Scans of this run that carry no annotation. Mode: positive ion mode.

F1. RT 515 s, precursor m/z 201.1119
|m/z|norm. int.|
|---|---|
|183.110|999|
|129.073|890|
|111.087|267|
|155.022|128|
|169.029|90|
|157.011|89|
|170.974|71|
|147.044|64|
|88.115|41|
|173.092|38|

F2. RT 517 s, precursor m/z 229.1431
|m/z|norm. int.|
|---|---|
|211.148|999|
|147.086|423|
|129.102|334|
|193.160|126|
|111.138|54|
|141.120|48|
|197.038|36|
|185.197|28|
|199.119|28|
|201.177|27|

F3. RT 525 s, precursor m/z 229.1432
|m/z|norm. int.|
|---|---|
|211.155|999|
|147.092|408|
|129.101|363|
|193.112|116|
|111.105|57|
|197.064|57|
|83.120|44|
|187.125|23|
|201.102|22|
|186.187|22|

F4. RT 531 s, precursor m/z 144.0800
|m/z|norm. int.|
|---|---|
|101.077|999|
|127.058|883|
|126.114|602|
|98.108|384|
|100.079|332|
|115.077|303|
|102.116|286|
|103.067|142|
|113.094|109|
|72.101|104|

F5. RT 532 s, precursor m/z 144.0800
|m/z|norm. int.|
|---|---|
|117.147|999|
|127.048|505|
|98.108|454|
|116.110|189|
|100.910|185|
|115.033|99|
|85.014|91|
|102.114|53|
|55.081|41|
|57.949|40|

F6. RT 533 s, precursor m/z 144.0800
|m/z|norm. int.|
|---|---|
|117.111|999|
|127.124|485|
|112.110|438|
|101.097|220|
|98.105|191|
|99.138|145|
|99.993|117|
|116.101|115|
|83.039|32|
|118.007|30|

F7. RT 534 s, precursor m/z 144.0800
|m/z|norm. int.|
|---|---|
|117.149|999|
|127.114|654|
|101.006|325|
|126.123|225|
|112.148|212|
|116.146|135|
|100.042|100|
|118.094|73|
|111.104|60|
|89.999|42|

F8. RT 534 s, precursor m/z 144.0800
|m/z|norm. int.|
|---|---|
|117.146|999|
|127.144|709|
|100.105|369|
|111.022|199|
|115.083|128|
|114.034|48|
|86.112|46|
|118.107|45|
|109.111|43|
|104.051|43|

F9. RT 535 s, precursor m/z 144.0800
|m/z|norm. int.|
|---|---|
|127.144|999|
|126.087|740|
|112.038|575|
|117.131|469|
|100.956|295|
|100.033|228|
|99.064|167|
|129.065|159|
|123.083|145|
|85.122|143|

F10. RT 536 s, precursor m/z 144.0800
|m/z|norm. int.|
|---|---|
|127.077|999|
|117.155|807|
|116.125|518|
|101.013|365|
|100.018|165|
|113.010|100|
|99.059|86|
|86.050|64|
|110.051|54|
|128.982|46|

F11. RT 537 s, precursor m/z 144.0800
|m/z|norm. int.|
|---|---|
|127.088|999|
|84.119|961|
|101.011|689|
|126.103|469|
|99.124|460|
|85.080|210|
|102.083|168|
|114.949|137|
|129.123|99|
|114.083|96|

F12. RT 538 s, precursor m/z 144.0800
|m/z|norm. int.|
|---|---|
|112.131|999|
|101.014|952|
|116.155|744|
|126.099|699|
|117.108|648|
|99.097|627|
|113.054|264|
|115.001|221|
|100.030|213|
|111.126|172|

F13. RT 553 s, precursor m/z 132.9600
|m/z|norm. int.|
|---|---|
|88.938|999|
|101.012|192|
|105.037|137|
|87.069|73|
|86.101|43|
|88.020|36|
|90.016|20|
|104.052|15|
|114.973|14|
|91.080|12|

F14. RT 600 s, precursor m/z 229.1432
|m/z|norm. int.|
|---|---|
|211.087|999|
|147.036|390|
|129.103|324|
|193.056|106|
|111.079|63|
|201.053|60|
|197.053|54|
|187.008|49|
|141.095|43|
|83.114|43|

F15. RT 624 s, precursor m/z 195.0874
|m/z|norm. int.|
|---|---|
|138.094|999|
|177.106|254|
|149.192|112|
|163.063|112|
|135.124|78|
|133.179|75|
|151.167|67|
|139.047|64|
|167.128|57|
|89.096|53|

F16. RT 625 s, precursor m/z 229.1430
|m/z|norm. int.|
|---|---|
|211.179|999|
|147.078|449|
|129.104|325|
|193.131|122|
|187.152|67|
|111.102|63|
|197.151|57|
|212.149|51|
|85.081|48|
|201.100|40|

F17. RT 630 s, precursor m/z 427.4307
|m/z|norm. int.|
|---|---|
|395.479|999|
|394.829|172|
|413.397|84|
|357.411|56|
|338.770|33|
|409.357|11|

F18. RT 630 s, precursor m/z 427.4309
|m/z|norm. int.|
|---|---|
|394.813|999|
|413.508|490|
|357.406|324|
|409.272|82|
|412.901|73|
|271.106|57|
|381.275|54|
|337.981|33|
|399.267|28|
|415.017|27|

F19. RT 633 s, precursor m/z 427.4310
|m/z|norm. int.|
|---|---|
|395.651|999|
|339.402|387|
|394.974|178|
|413.384|54|
|357.411|41|
|271.125|11|
|409.319|10|

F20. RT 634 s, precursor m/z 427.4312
|m/z|norm. int.|
|---|---|
|395.740|999|
|394.898|112|
|413.426|53|

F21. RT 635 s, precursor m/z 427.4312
|m/z|norm. int.|
|---|---|
|395.715|999|
|394.935|104|
|413.443|46|
|271.147|10|

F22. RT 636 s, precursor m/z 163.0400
|m/z|norm. int.|
|---|---|
|133.065|999|
|130.942|320|
|135.149|290|
|107.063|217|
|145.088|112|
|149.134|91|
|134.066|75|
|121.036|74|
|89.044|73|
|131.982|59|

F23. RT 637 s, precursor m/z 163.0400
|m/z|norm. int.|
|---|---|
|133.052|999|
|135.053|335|
|130.972|286|
|107.137|198|
|149.094|109|
|145.073|88|
|134.042|78|
|132.065|51|
|81.078|23|
|93.130|13|

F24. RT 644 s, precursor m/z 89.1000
|m/z|norm. int.|
|---|---|
|59.052|999|
|57.028|722|
|75.070|261|
|72.100|177|
|78.989|84|

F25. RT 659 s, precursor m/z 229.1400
|m/z|norm. int.|
|---|---|
|211.095|999|
|147.007|443|
|129.058|334|
|187.096|133|
|193.100|129|
|197.189|71|
|111.126|63|
|200.988|62|
|173.194|52|
|169.121|47|

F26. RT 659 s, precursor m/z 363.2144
|m/z|norm. int.|
|---|---|
|327.279|999|
|309.290|631|
|345.309|557|
|267.225|275|
|297.271|211|
|291.243|184|
|281.254|146|
|269.260|134|
|121.077|89|
|279.249|76|

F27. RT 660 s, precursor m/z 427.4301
|m/z|norm. int.|
|---|---|
|395.461|999|
|339.403|489|
|394.809|179|
|413.367|80|
|357.430|52|
|409.395|44|
|396.094|38|
|427.434|21|
|340.039|20|
|410.342|13|

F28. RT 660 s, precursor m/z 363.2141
|m/z|norm. int.|
|---|---|
|327.313|999|
|309.278|611|
|345.323|587|
|267.279|262|
|297.294|204|
|291.268|162|
|281.266|156|
|269.265|142|
|121.098|99|
|251.195|79|

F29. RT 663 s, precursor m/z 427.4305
|m/z|norm. int.|
|---|---|
|394.863|999|
|413.390|586|
|409.372|338|
|396.093|210|
|410.419|101|
|381.283|94|
|399.348|89|
|371.320|87|
|271.217|86|
|353.391|79|

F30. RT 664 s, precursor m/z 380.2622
|m/z|norm. int.|
|---|---|
|210.108|999|
|280.239|206|
|209.098|205|
|167.066|176|
|279.267|150|
|181.078|101|
|139.040|70|
|153.051|46|
|135.047|26|
|336.361|25|

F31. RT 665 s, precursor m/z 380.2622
|m/z|norm. int.|
|---|---|
|210.085|999|
|209.105|209|
|280.211|200|
|167.055|183|
|279.225|147|
|181.032|96|
|139.009|65|
|153.052|53|
|336.345|28|
|121.032|21|

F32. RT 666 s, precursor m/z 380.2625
|m/z|norm. int.|
|---|---|
|210.071|999|
|209.118|208|
|280.197|201|
|167.035|175|
|279.223|147|
|181.039|101|
|138.998|65|
|153.018|49|
|336.289|29|
|121.032|24|

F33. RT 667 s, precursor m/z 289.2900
|m/z|norm. int.|
|---|---|
|106.128|999|
|107.110|112|
|89.109|34|

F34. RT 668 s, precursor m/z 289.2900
|m/z|norm. int.|
|---|---|
|106.104|999|
|88.085|272|
|107.128|139|
|102.120|38|
|89.111|38|
|244.310|28|

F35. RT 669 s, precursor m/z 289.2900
|m/z|norm. int.|
|---|---|
|107.125|999|
|104.140|97|
|217.155|43|
|274.248|31|
|202.209|28|
|257.181|27|
|231.279|27|
|188.840|24|
|175.129|22|
|203.120|20|

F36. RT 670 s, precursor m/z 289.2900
|m/z|norm. int.|
|---|---|
|106.145|999|
|271.319|790|
|88.121|449|
|107.128|90|
|245.277|47|

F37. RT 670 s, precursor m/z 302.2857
|m/z|norm. int.|
|---|---|
|201.177|999|
|285.237|696|
|132.145|389|
|202.176|357|
|183.203|209|
|246.290|167|
|173.147|128|
|104.132|125|
|228.239|84|
|131.150|53|

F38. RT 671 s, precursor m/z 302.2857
|m/z|norm. int.|
|---|---|
|201.149|999|
|285.266|535|
|132.122|375|
|202.131|374|
|183.167|216|
|246.294|177|
|104.107|124|
|173.139|116|
|228.238|92|
|131.159|57|

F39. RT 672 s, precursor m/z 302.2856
|m/z|norm. int.|
|---|---|
|201.150|999|
|132.103|411|
|202.140|383|
|285.252|331|
|183.129|195|
|246.257|174|
|104.091|145|
|173.106|114|
|228.257|78|
|131.138|78|

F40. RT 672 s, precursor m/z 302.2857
|m/z|norm. int.|
|---|---|
|201.167|999|
|132.110|674|
|202.143|460|
|104.113|228|
|183.170|219|
|285.266|212|
|246.261|191|
|131.130|165|
|173.138|119|
|158.174|108|

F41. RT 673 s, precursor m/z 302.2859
|m/z|norm. int.|
|---|---|
|201.127|999|
|132.090|929|
|202.144|471|
|104.081|296|
|131.094|243|
|183.122|217|
|246.233|209|
|285.246|178|
|173.132|145|
|176.136|139|

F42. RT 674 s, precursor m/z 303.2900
|m/z|norm. int.|
|---|---|
|132.140|999|
|201.185|693|
|202.163|455|
|104.131|347|
|158.193|159|
|183.184|151|
|176.182|125|
|133.123|116|
|246.274|105|
|173.188|86|

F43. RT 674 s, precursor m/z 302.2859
|m/z|norm. int.|
|---|---|
|132.138|999|
|201.165|977|
|202.159|408|
|104.110|330|
|131.137|253|
|183.151|204|
|246.279|159|
|285.259|151|
|158.174|138|
|103.115|129|

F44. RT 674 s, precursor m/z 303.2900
|m/z|norm. int.|
|---|---|
|132.148|999|
|201.166|637|
|202.177|438|
|158.174|164|
|183.186|140|
|133.109|127|
|176.179|112|
|246.290|110|
|150.159|83|
|173.172|82|

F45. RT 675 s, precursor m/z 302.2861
|m/z|norm. int.|
|---|---|
|201.178|999|
|132.091|994|
|202.165|441|
|104.102|305|
|131.128|267|
|183.153|222|
|246.270|181|
|285.295|177|
|158.169|141|
|173.149|138|

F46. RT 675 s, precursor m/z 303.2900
|m/z|norm. int.|
|---|---|
|132.142|999|
|201.215|672|
|202.178|456|
|158.191|168|
|183.189|151|
|133.135|126|
|176.185|115|
|246.296|111|
|173.206|89|
|150.128|84|

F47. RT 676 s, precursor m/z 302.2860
|m/z|norm. int.|
|---|---|
|201.146|999|
|132.073|938|
|202.129|456|
|104.081|353|
|131.104|253|
|183.166|215|
|285.240|177|
|246.228|162|
|158.147|148|
|103.076|137|

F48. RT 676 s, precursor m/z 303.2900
|m/z|norm. int.|
|---|---|
|132.130|999|
|201.170|715|
|202.160|438|
|131.165|260|
|158.187|175|
|183.177|161|
|246.295|130|
|176.176|128|
|173.157|89|
|150.121|87|

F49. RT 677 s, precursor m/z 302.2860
|m/z|norm. int.|
|---|---|
|201.132|999|
|132.084|961|
|202.109|455|
|104.082|308|
|131.106|261|
|183.120|241|
|285.271|193|
|246.258|166|
|158.120|150|
|173.104|131|

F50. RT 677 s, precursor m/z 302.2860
|m/z|norm. int.|
|---|---|
|201.158|999|
|132.101|925|
|202.132|444|
|104.076|299|
|131.132|255|
|183.158|221|
|246.286|180|
|285.243|151|
|158.120|140|
|103.100|138|

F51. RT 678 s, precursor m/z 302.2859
|m/z|norm. int.|
|---|---|
|132.101|999|
|201.138|955|
|202.145|449|
|104.079|340|
|131.117|264|
|183.111|188|
|246.265|180|
|158.132|165|
|176.143|129|
|103.085|121|

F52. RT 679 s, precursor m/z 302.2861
|m/z|norm. int.|
|---|---|
|132.106|999|
|201.160|908|
|202.166|400|
|104.111|350|
|131.114|266|
|183.175|186|
|246.288|176|
|158.161|162|
|176.174|133|
|103.087|124|

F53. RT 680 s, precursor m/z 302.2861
|m/z|norm. int.|
|---|---|
|132.125|999|
|201.164|804|
|202.126|410|
|104.075|325|
|131.109|259|
|183.121|190|
|158.138|170|
|246.248|142|
|103.083|137|
|176.154|130|

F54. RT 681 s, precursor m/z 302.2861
|m/z|norm. int.|
|---|---|
|132.129|999|
|201.188|787|
|202.179|361|
|104.117|347|
|131.133|277|
|158.154|177|
|183.162|176|
|246.261|157|
|176.163|142|
|103.109|131|

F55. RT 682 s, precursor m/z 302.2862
|m/z|norm. int.|
|---|---|
|132.125|999|
|201.188|816|
|202.163|408|
|104.132|355|
|131.131|253|
|183.179|188|
|158.136|173|
|176.171|140|
|103.126|136|
|173.142|105|

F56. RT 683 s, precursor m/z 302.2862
|m/z|norm. int.|
|---|---|
|201.151|999|
|132.100|942|
|202.157|439|
|104.105|310|
|131.088|258|
|183.119|214|
|246.281|185|
|158.156|164|
|173.112|130|
|103.105|128|

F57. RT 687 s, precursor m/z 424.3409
|m/z|norm. int.|
|---|---|
|245.296|999|
|263.320|584|
|175.177|344|
|189.175|314|
|365.352|302|
|161.176|290|
|179.169|257|
|269.223|245|
|147.145|240|
|165.135|228|

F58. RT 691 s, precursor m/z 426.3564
|m/z|norm. int.|
|---|---|
|367.372|999|
|283.310|378|
|297.309|313|
|269.293|312|
|311.367|281|
|255.254|251|
|241.211|167|
|157.098|121|
|325.385|101|
|227.205|91|

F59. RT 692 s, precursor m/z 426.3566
|m/z|norm. int.|
|---|---|
|367.364|999|
|283.290|356|
|297.316|293|
|269.272|280|
|311.327|250|
|255.245|240|
|241.211|138|
|157.080|104|
|227.172|98|
|325.371|83|

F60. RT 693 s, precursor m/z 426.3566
|m/z|norm. int.|
|---|---|
|367.342|999|
|265.329|461|
|283.291|345|
|297.306|305|
|247.301|287|
|269.230|271|
|311.327|266|
|255.229|254|
|241.212|133|
|157.070|106|

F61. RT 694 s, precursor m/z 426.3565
|m/z|norm. int.|
|---|---|
|367.412|999|
|265.319|500|
|283.272|376|
|297.291|359|
|269.206|290|
|311.337|268|
|255.216|231|
|241.188|166|
|157.072|128|
|227.148|108|

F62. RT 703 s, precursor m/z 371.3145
|m/z|norm. int.|
|---|---|
|259.233|999|
|129.103|455|
|241.196|337|
|147.095|333|
|339.317|202|
|111.113|131|
|353.329|100|
|311.043|99|
|362.354|32|
|325.272|23|

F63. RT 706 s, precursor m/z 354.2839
|m/z|norm. int.|
|---|---|
|103.119|999|
|175.143|899|
|337.346|221|
|163.179|16|
|335.148|15|
|322.322|13|

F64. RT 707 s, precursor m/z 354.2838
|m/z|norm. int.|
|---|---|
|103.109|999|
|175.097|917|
|337.318|221|
|335.677|13|
|322.229|11|
|310.302|10|

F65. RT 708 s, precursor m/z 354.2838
|m/z|norm. int.|
|---|---|
|103.136|999|
|175.129|947|
|337.240|286|
|163.156|22|
|192.184|12|

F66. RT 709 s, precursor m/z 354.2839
|m/z|norm. int.|
|---|---|
|103.111|999|
|175.127|908|
|337.317|254|
|163.183|17|
|335.334|15|
|119.066|11|
|308.327|10|

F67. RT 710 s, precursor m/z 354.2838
|m/z|norm. int.|
|---|---|
|103.125|999|
|175.152|924|
|337.340|251|
|309.288|16|
|163.142|13|
|322.263|10|

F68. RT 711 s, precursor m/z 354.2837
|m/z|norm. int.|
|---|---|
|103.089|999|
|175.096|938|
|337.297|263|
|163.141|19|
|322.066|14|
|310.300|12|
|311.315|12|
|308.287|12|
|309.309|12|

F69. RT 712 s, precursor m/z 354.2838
|m/z|norm. int.|
|---|---|
|103.141|999|
|175.139|952|
|337.365|250|
|309.310|19|
|322.290|16|
|163.125|16|
|308.292|14|

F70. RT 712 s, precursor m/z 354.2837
|m/z|norm. int.|
|---|---|
|103.118|999|
|175.079|879|
|337.339|270|
|322.071|23|
|308.281|18|
|119.071|16|
|309.307|15|
|310.340|12|

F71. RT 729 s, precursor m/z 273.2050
|m/z|norm. int.|
|---|---|
|161.060|999|
|143.076|681|
|241.069|184|
|227.156|82|
|228.187|80|
|230.159|78|
|215.169|76|
|229.191|74|
|129.076|57|
|256.303|45|

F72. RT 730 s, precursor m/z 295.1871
|m/z|norm. int.|
|---|---|
|232.907|999|
|263.304|242|
|277.289|200|
|183.074|169|
|264.239|114|
|265.190|111|
|251.102|108|
|238.261|67|
|267.334|64|
|280.237|57|

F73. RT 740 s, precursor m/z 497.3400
|m/z|norm. int.|
|---|---|
|479.515|999|
|480.350|51|
|419.482|28|
|258.324|27|

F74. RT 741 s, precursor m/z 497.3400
|m/z|norm. int.|
|---|---|
|478.676|999|
|479.582|616|
|185.143|37|

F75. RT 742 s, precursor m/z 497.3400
|m/z|norm. int.|
|---|---|
|184.090|999|
|479.404|856|
|185.070|84|
|258.200|15|
|419.415|10|

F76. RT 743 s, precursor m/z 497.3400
|m/z|norm. int.|
|---|---|
|479.361|999|
|184.076|862|
|185.075|76|
|480.036|34|
|258.203|13|

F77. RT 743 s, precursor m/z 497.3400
|m/z|norm. int.|
|---|---|
|478.568|999|
|184.080|243|
|479.334|243|
|185.044|21|
|479.978|12|

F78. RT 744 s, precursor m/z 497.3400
|m/z|norm. int.|
|---|---|
|478.440|999|
|479.368|699|
|184.092|460|
|185.079|51|
|479.973|36|

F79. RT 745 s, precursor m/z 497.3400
|m/z|norm. int.|
|---|---|
|478.391|999|
|479.364|746|
|184.088|497|
|185.076|51|

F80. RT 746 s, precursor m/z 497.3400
|m/z|norm. int.|
|---|---|
|478.583|999|
|479.467|294|
|184.077|240|
|185.053|22|

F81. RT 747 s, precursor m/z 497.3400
|m/z|norm. int.|
|---|---|
|478.567|999|
|479.348|278|
|184.074|225|
|185.042|22|
|479.977|16|

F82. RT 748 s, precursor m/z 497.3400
|m/z|norm. int.|
|---|---|
|478.487|999|
|479.338|408|
|184.095|282|
|185.083|31|
|479.971|11|

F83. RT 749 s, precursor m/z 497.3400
|m/z|norm. int.|
|---|---|
|478.442|999|
|479.378|686|
|184.108|450|
|185.074|51|
|480.038|28|
|258.205|11|

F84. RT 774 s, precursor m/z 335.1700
|m/z|norm. int.|
|---|---|
|331.255|999|
|237.143|659|
|329.278|240|
|283.238|193|
|285.240|169|
|223.100|126|
|225.120|115|
|169.053|105|
|251.176|98|
|279.235|83|

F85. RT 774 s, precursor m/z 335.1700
|m/z|norm. int.|
|---|---|
|331.265|999|
|237.125|687|
|329.264|278|
|283.241|205|
|285.250|164|
|225.123|125|
|223.076|112|
|169.048|108|
|251.176|93|
|279.222|93|

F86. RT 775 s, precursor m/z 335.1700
|m/z|norm. int.|
|---|---|
|331.258|999|
|237.109|672|
|329.239|226|
|283.193|195|
|285.211|164|
|223.084|138|
|225.082|120|
|169.019|92|
|251.131|89|
|279.181|82|

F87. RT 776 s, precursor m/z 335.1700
|m/z|norm. int.|
|---|---|
|331.238|999|
|237.124|663|
|329.243|232|
|283.194|197|
|285.219|160|
|225.082|138|
|223.098|106|
|168.982|106|
|251.129|104|
|279.183|93|

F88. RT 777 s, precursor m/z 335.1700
|m/z|norm. int.|
|---|---|
|331.258|999|
|237.104|657|
|329.257|244|
|283.196|207|
|285.206|187|
|223.066|122|
|225.096|113|
|169.018|103|
|251.110|95|
|281.261|78|

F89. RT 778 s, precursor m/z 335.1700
|m/z|norm. int.|
|---|---|
|331.242|999|
|237.106|671|
|329.229|263|
|283.203|218|
|285.247|174|
|223.067|137|
|169.021|111|
|225.084|105|
|251.137|100|
|279.176|85|

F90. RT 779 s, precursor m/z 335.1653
|m/z|norm. int.|
|---|---|
|331.234|999|
|237.102|678|
|329.206|244|
|285.193|195|
|283.191|194|
|223.120|138|
|225.065|122|
|169.013|105|
|251.129|100|
|279.167|88|

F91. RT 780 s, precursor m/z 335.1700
|m/z|norm. int.|
|---|---|
|331.246|999|
|237.120|688|
|329.236|252|
|283.213|178|
|285.213|150|
|225.120|124|
|223.087|123|
|169.013|100|
|251.164|96|
|279.212|83|

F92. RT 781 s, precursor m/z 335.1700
|m/z|norm. int.|
|---|---|
|331.277|999|
|237.134|691|
|329.239|259|
|283.242|205|
|285.215|177|
|223.089|111|
|225.124|110|
|169.030|102|
|251.200|99|
|279.219|91|

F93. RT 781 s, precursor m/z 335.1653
|m/z|norm. int.|
|---|---|
|331.253|999|
|237.091|687|
|329.200|259|
|283.191|195|
|285.224|184|
|223.036|128|
|225.073|121|
|251.133|97|
|168.997|94|
|281.208|74|

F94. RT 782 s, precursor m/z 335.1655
|m/z|norm. int.|
|---|---|
|331.226|999|
|237.114|696|
|329.221|253|
|283.190|177|
|285.201|165|
|225.074|119|
|223.059|112|
|169.020|110|
|251.115|104|
|279.148|95|

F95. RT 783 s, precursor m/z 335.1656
|m/z|norm. int.|
|---|---|
|331.279|999|
|237.097|692|
|329.214|224|
|283.187|197|
|285.194|155|
|223.072|131|
|225.082|119|
|251.124|103|
|169.014|99|
|279.204|87|

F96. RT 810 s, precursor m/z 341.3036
|m/z|norm. int.|
|---|---|
|285.341|999|
|267.299|260|
|309.302|200|
|123.127|182|
|111.113|140|
|137.143|132|
|277.291|84|
|323.329|77|
|151.189|67|
|295.241|59|

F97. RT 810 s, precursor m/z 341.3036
|m/z|norm. int.|
|---|---|
|285.347|999|
|123.142|221|
|309.341|178|
|111.127|149|
|137.155|131|
|249.271|117|
|151.135|78|
|323.348|66|
|295.251|61|
|215.171|53|

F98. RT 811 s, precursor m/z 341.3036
|m/z|norm. int.|
|---|---|
|285.350|999|
|109.141|244|
|309.326|194|
|123.121|186|
|111.148|140|
|137.137|129|
|277.276|95|
|323.329|71|
|151.158|64|
|295.278|56|

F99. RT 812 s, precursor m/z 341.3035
|m/z|norm. int.|
|---|---|
|285.328|999|
|267.335|273|
|109.121|223|
|123.121|199|
|309.334|171|
|111.143|134|
|137.120|133|
|249.283|106|
|151.171|75|
|277.277|57|

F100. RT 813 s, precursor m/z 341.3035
|m/z|norm. int.|
|---|---|
|267.328|999|
|109.142|987|
|309.375|797|
|123.129|783|
|137.157|553|
|323.336|293|
|151.162|279|
|277.291|265|
|187.195|194|
|215.206|175|

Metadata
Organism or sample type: Homo sapiens
Instrument: LTQ Orbitrap Velos (Thermo Scientific)
Material: maternal plasma
Data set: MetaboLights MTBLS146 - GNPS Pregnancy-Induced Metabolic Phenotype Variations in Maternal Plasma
